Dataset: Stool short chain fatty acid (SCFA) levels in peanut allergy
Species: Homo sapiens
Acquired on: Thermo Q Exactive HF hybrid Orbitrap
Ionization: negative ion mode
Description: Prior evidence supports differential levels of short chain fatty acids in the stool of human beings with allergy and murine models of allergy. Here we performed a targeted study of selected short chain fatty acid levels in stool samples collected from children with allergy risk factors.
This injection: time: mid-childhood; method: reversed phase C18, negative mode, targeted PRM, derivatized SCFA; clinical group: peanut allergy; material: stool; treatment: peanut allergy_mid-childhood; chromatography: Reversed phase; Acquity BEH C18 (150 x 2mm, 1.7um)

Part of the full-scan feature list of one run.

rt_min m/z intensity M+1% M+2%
4.13 195.9243 2.1e4 - -
4.13 172.9291 2.0e4 - -
4.13 291.8840 1.6e4 - -
4.13 263.8497 1.5e4 - -
4.13 236.8874 1.4e4 - -
4.13 301.8240 1.2e4 - -
4.13 307.8614 9.8e3 - -
4.13 367.8155 9.6e3 - -
4.13 267.0101 8.6e3 - -
4.13 198.8081 6.9e3 - -
4.14 322.8871 3.0e4 - -
4.14 320.8647 2.0e4 - -
4.14 264.9097 1.8e4 - -
4.14 416.8474 1.7e4 - -
4.14 358.8202 1.4e4 - -
4.14 214.8592 1.7e4 - -
4.14 320.8913 1.4e4 - -
4.14 172.8707 1.2e4 - -
4.14 196.9407 1.2e4 - -
4.14 334.8426 1.1e4 - -
4.14 308.9984 1.0e4 - -
4.14 255.9185 9.9e3 - -
4.14 287.9061 2.8e4 - -
4.14 207.8775 2.0e4 - -
4.14 213.8873 1.8e4 - -
4.14 366.8702 1.5e4 - -
4.14 226.8977 1.5e4 - -
4.14 381.7874 1.3e4 - -
4.14 175.8867 1.3e4 - -
4.14 234.8560 1.0e4 - -
4.14 272.9251 9.9e3 - -
4.14 202.9970 7.6e3 - -
4.15 236.8779 2.7e4 - -
4.15 230.9089 2.0e4 - -
4.15 240.9029 1.2e4 - -
4.15 209.9292 8.5e3 - -
4.15 159.9811 7.3e3 - -
4.15 423.8500 7.1e3 - -
4.15 209.9186 2.4e4 - -
4.15 299.9912 1.7e4 - -
4.15 173.9440 1.4e4 - -
4.15 317.9454 1.3e4 - -
4.15 225.8461 1.3e4 - -
4.15 150.9156 9.5e3 - -
4.15 223.9179 7.7e3 - -
4.15 320.8710 7.2e3 - -
4.16 199.8507 1.3e4 - -
4.16 312.8338 1.2e4 - -
4.16 346.8023 1.1e4 - -
4.16 198.8850 3.2e4 - -
4.16 445.8320 1.4e4 - -
4.16 306.8595 1.3e4 - -
4.16 212.9789 9.2e3 - -
4.16 219.8537 8.3e3 - -
4.17 378.7791 3.0e4 - -
4.17 233.9992 2.1e4 - -
4.17 343.9065 2.0e4 - -
4.17 161.9129 1.7e4 - -
4.17 301.8050 1.3e4 - -
4.17 229.9878 1.1e4 - -
4.17 240.8708 9.9e3 - -
4.17 353.8550 9.3e3 - -
4.17 166.9426 8.5e3 - -
4.17 327.8597 8.1e3 - -
4.17 241.7934 8.0e3 - -
4.17 379.8214 2.4e4 - -
4.17 357.8578 2.3e4 - -
4.17 337.8894 1.4e4 - -
4.17 418.8464 1.1e4 - -
4.17 242.8873 9.9e3 - -
4.17 161.9250 9.3e3 - -
4.17 199.9360 8.8e3 - -
4.17 268.8687 8.8e3 - -
4.17 244.9004 8.7e3 - -
4.18 325.9015 2.2e4 - -
4.18 399.9204 1.8e4 - -
4.18 410.8130 1.5e4 - -
4.18 253.8195 1.5e4 - -
4.18 183.9127 1.2e4 - -
4.18 234.9294 1.2e4 - -
4.18 403.8790 1.5e4 - -
4.18 211.9142 1.1e4 - -
4.18 273.8848 9.5e3 - -
4.18 378.9191 8.7e3 - -
4.18 192.9756 8.3e3 - -
4.18 223.9021 3.1e4 - -
4.18 353.8571 1.3e4 - -
4.18 390.8749 9.3e3 - -
4.18 307.9167 8.5e3 - -
4.18 269.9820 8.3e3 - -
4.18 266.9480 7.5e3 - -
4.19 383.8576 1.3e4 - -
4.19 263.8557 1.2e4 - -
4.19 327.8439 1.0e4 - -
4.19 354.8358 9.1e3 - -
4.19 221.0041 8.5e3 - -
4.19 255.9512 7.7e3 - -
4.19 174.9963 7.4e3 - -
4.19 307.8909 2.1e4 - -
4.19 276.9224 9.0e3 - -
